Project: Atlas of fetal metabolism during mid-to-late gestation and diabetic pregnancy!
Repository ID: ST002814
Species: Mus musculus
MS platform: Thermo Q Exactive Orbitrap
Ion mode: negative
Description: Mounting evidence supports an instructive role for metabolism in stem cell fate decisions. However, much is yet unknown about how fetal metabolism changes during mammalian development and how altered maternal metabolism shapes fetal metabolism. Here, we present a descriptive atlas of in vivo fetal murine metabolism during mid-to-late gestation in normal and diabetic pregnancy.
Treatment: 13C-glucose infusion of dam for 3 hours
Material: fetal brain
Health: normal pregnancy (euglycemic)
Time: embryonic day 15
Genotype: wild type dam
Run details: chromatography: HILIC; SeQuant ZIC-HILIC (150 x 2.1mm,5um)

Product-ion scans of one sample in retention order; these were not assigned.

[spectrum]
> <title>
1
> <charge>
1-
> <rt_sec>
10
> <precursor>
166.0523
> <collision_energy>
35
| peak | mass | I(rel) |
| :--- | :--- | :--- |
| 1 | 68.994 | 36 |
| 2 | 79.956 | 349 |
| 3 | 80.963 | 25 |
| 4 | 122.965 | 11 |
| 5 | 140.976 | 6 |
| 6 | 166.052 | 1000 |

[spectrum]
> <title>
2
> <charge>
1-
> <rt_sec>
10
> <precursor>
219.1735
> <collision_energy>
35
| peak | mass | I(rel) |
| :--- | :--- | :--- |
| 1 | 219.115 | 9 |
| 2 | 219.174 | 1000 |
| 3 | 219.261 | 13 |

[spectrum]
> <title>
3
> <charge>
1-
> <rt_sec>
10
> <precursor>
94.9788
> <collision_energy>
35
| peak | mass | I(rel) |
| :--- | :--- | :--- |
| 1 | 76.968 | 1000 |
| 2 | 94.979 | 829 |

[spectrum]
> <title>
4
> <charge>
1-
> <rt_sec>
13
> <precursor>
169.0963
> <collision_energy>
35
| peak | mass | I(rel) |
| :--- | :--- | :--- |
| 1 | 53.003 | 20 |
| 2 | 63.008 | 21 |
| 3 | 71.012 | 66 |
| 4 | 81.951 | 27 |
| 5 | 82.028 | 27 |
| 6 | 125.095 | 89 |
| 7 | 134.918 | 21 |
| 8 | 142.122 | 28 |
| 9 | 159.156 | 19 |
| 10 | 169.096 | 1000 |

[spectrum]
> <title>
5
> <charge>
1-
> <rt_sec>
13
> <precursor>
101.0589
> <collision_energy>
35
| peak | mass | I(rel) |
| :--- | :--- | :--- |
| 1 | 56.994 | 968 |
| 2 | 58.028 | 21 |
| 3 | 59.050 | 15 |
| 4 | 60.991 | 539 |
| 5 | 61.987 | 118 |
| 6 | 73.028 | 35 |
| 7 | 99.041 | 44 |
| 8 | 101.059 | 1000 |

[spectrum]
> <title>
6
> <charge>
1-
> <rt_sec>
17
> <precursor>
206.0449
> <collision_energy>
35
| peak | mass | I(rel) |
| :--- | :--- | :--- |
| 1 | 79.956 | 64 |
| 2 | 165.998 | 13 |
| 3 | 166.052 | 1000 |
| 4 | 166.112 | 13 |
| 5 | 188.939 | 16 |

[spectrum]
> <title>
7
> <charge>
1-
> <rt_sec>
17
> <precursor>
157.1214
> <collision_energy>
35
| peak | mass | I(rel) |
| :--- | :--- | :--- |
| 1 | 90.970 | 144 |
| 2 | 92.111 | 19 |
| 3 | 111.063 | 20 |
| 4 | 113.059 | 94 |
| 5 | 113.095 | 19 |
| 6 | 157.121 | 1000 |

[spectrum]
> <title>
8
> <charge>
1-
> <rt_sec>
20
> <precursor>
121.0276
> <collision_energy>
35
| peak | mass | I(rel) |
| :--- | :--- | :--- |
| 1 | 50.986 | 45 |
| 2 | 79.955 | 130 |
| 3 | 89.062 | 47 |
| 4 | 93.033 | 199 |
| 5 | 121.028 | 1000 |

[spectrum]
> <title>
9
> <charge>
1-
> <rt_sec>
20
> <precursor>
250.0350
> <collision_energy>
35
| peak | mass | I(rel) |
| :--- | :--- | :--- |
| 1 | 79.956 | 21 |
| 2 | 137.021 | 15 |
| 3 | 165.991 | 11 |
| 4 | 166.052 | 1000 |
| 5 | 166.108 | 14 |

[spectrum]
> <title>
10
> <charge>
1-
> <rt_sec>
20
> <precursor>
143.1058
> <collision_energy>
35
| peak | mass | I(rel) |
| :--- | :--- | :--- |
| 1 | 52.042 | 27 |
| 2 | 71.049 | 28 |
| 3 | 78.998 | 39 |
| 4 | 83.068 | 29 |
| 5 | 99.044 | 80 |
| 6 | 143.106 | 1000 |

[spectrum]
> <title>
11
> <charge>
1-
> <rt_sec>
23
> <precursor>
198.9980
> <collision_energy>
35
| peak | mass | I(rel) |
| :--- | :--- | :--- |
| 1 | 58.992 | 230 |
| 2 | 68.994 | 272 |
| 3 | 78.010 | 14 |
| 4 | 88.051 | 17 |
| 5 | 89.004 | 13 |
| 6 | 128.995 | 1000 |
| 7 | 130.991 | 27 |
| 8 | 131.909 | 18 |
| 9 | 146.985 | 147 |
| 10 | 180.941 | 23 |

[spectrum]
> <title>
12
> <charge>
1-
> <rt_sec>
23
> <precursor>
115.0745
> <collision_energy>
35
| peak | mass | I(rel) |
| :--- | :--- | :--- |
| 1 | 59.012 | 61 |
| 2 | 68.994 | 77 |
| 3 | 71.012 | 1000 |
| 4 | 71.048 | 121 |
| 5 | 115.075 | 903 |

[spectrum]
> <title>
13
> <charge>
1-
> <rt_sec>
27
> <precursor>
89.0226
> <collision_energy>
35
| peak | mass | I(rel) |
| :--- | :--- | :--- |
| 1 | 65.963 | 34 |
| 2 | 73.010 | 80 |
| 3 | 89.023 | 1000 |

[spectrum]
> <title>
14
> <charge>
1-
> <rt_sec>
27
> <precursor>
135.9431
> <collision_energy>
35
| peak | mass | I(rel) |
| :--- | :--- | :--- |
| 1 | 58.056 | 31 |
| 2 | 79.957 | 42 |
| 3 | 80.963 | 45 |
| 4 | 102.080 | 32 |
| 5 | 109.940 | 1000 |
| 6 | 135.943 | 705 |

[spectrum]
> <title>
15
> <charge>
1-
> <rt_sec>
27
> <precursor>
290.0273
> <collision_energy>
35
| peak | mass | I(rel) |
| :--- | :--- | :--- |
| 1 | 54.088 | 43 |
| 2 | 60.704 | 54 |
| 3 | 67.875 | 46 |
| 4 | 79.955 | 54 |
| 5 | 81.197 | 52 |
| 6 | 87.595 | 39 |
| 7 | 91.245 | 55 |
| 8 | 166.052 | 1000 |
| 9 | 189.540 | 46 |

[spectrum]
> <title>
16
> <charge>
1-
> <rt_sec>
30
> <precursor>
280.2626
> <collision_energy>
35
| peak | mass | I(rel) |
| :--- | :--- | :--- |
| 1 | 58.028 | 1000 |
| 2 | 105.993 | 299 |
| 3 | 163.832 | 313 |
| 4 | 173.172 | 328 |
| 5 | 280.261 | 845 |

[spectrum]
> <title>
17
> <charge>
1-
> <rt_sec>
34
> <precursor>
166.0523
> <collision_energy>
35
| peak | mass | I(rel) |
| :--- | :--- | :--- |
| 1 | 68.994 | 32 |
| 2 | 79.935 | 7 |
| 3 | 79.956 | 334 |
| 4 | 80.963 | 32 |
| 5 | 122.966 | 9 |
| 6 | 166.052 | 1000 |

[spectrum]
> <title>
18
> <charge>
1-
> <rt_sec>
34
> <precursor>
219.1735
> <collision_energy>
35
| peak | mass | I(rel) |
| :--- | :--- | :--- |
| 1 | 219.080 | 9 |
| 2 | 219.115 | 10 |
| 3 | 219.174 | 1000 |
| 4 | 219.218 | 9 |
| 5 | 219.256 | 11 |

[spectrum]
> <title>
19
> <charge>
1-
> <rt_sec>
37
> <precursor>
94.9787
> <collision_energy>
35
| peak | mass | I(rel) |
| :--- | :--- | :--- |
| 1 | 76.968 | 1000 |
| 2 | 77.968 | 10 |
| 3 | 94.979 | 854 |

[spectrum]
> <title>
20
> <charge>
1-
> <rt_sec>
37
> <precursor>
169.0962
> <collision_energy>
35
| peak | mass | I(rel) |
| :--- | :--- | :--- |
| 1 | 63.089 | 16 |
| 2 | 68.012 | 23 |
| 3 | 71.012 | 75 |
| 4 | 82.028 | 29 |
| 5 | 125.095 | 80 |
| 6 | 142.121 | 32 |
| 7 | 169.096 | 1000 |

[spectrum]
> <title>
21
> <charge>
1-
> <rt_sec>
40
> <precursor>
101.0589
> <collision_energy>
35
| peak | mass | I(rel) |
| :--- | :--- | :--- |
| 1 | 56.994 | 1000 |
| 2 | 60.991 | 577 |
| 3 | 61.987 | 142 |
| 4 | 73.028 | 31 |
| 5 | 99.041 | 47 |
| 6 | 101.059 | 951 |

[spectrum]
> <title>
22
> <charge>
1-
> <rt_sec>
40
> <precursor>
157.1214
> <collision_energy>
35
| peak | mass | I(rel) |
| :--- | :--- | :--- |
| 1 | 53.956 | 13 |
| 2 | 61.970 | 14 |
| 3 | 74.992 | 16 |
| 4 | 90.970 | 108 |
| 5 | 97.064 | 15 |
| 6 | 113.059 | 91 |
| 7 | 133.108 | 15 |
| 8 | 157.121 | 1000 |

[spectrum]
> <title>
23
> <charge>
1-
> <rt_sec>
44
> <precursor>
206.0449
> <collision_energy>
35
| peak | mass | I(rel) |
| :--- | :--- | :--- |
| 1 | 79.955 | 53 |
| 2 | 165.995 | 17 |
| 3 | 166.052 | 1000 |
| 4 | 188.937 | 11 |

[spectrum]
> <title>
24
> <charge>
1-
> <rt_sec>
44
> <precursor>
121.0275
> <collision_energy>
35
| peak | mass | I(rel) |
| :--- | :--- | :--- |
| 1 | 79.955 | 149 |
| 2 | 93.033 | 156 |
| 3 | 94.991 | 104 |
| 4 | 121.028 | 1000 |

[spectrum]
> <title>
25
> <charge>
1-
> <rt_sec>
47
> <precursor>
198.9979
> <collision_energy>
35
| peak | mass | I(rel) |
| :--- | :--- | :--- |
| 1 | 58.992 | 204 |
| 2 | 68.994 | 252 |
| 3 | 106.067 | 16 |
| 4 | 128.954 | 19 |
| 5 | 128.995 | 1000 |
| 6 | 130.991 | 26 |
| 7 | 136.080 | 16 |
| 8 | 146.985 | 166 |
| 9 | 155.106 | 17 |
| 10 | 180.942 | 28 |

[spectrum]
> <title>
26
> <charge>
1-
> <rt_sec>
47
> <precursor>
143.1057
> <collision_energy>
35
| peak | mass | I(rel) |
| :--- | :--- | :--- |
| 1 | 73.028 | 25 |
| 2 | 99.043 | 93 |
| 3 | 143.106 | 1000 |

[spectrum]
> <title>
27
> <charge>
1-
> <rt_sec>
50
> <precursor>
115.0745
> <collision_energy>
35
| peak | mass | I(rel) |
| :--- | :--- | :--- |
| 1 | 54.059 | 41 |
| 2 | 64.074 | 53 |
| 3 | 68.994 | 70 |
| 4 | 71.012 | 1000 |
| 5 | 71.048 | 132 |
| 6 | 115.075 | 956 |

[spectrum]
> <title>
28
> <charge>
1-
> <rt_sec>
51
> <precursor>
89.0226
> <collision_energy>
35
| peak | mass | I(rel) |
| :--- | :--- | :--- |
| 1 | 50.147 | 30 |
| 2 | 52.134 | 30 |
| 3 | 73.010 | 84 |
| 4 | 74.375 | 35 |
| 5 | 77.748 | 39 |
| 6 | 79.749 | 37 |
| 7 | 89.023 | 1000 |

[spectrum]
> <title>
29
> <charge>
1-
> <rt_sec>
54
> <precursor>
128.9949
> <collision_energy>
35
| peak | mass | I(rel) |
| :--- | :--- | :--- |
| 1 | 58.992 | 947 |
| 2 | 59.012 | 54 |
| 3 | 64.012 | 27 |
| 4 | 68.994 | 771 |
| 5 | 73.028 | 32 |
| 6 | 85.028 | 155 |
| 7 | 128.995 | 1000 |

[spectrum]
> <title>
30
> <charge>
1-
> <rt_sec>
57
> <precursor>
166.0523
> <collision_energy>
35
| peak | mass | I(rel) |
| :--- | :--- | :--- |
| 1 | 68.994 | 40 |
| 2 | 79.955 | 372 |
| 3 | 80.963 | 34 |
| 4 | 122.965 | 10 |
| 5 | 140.976 | 6 |
| 6 | 166.052 | 1000 |
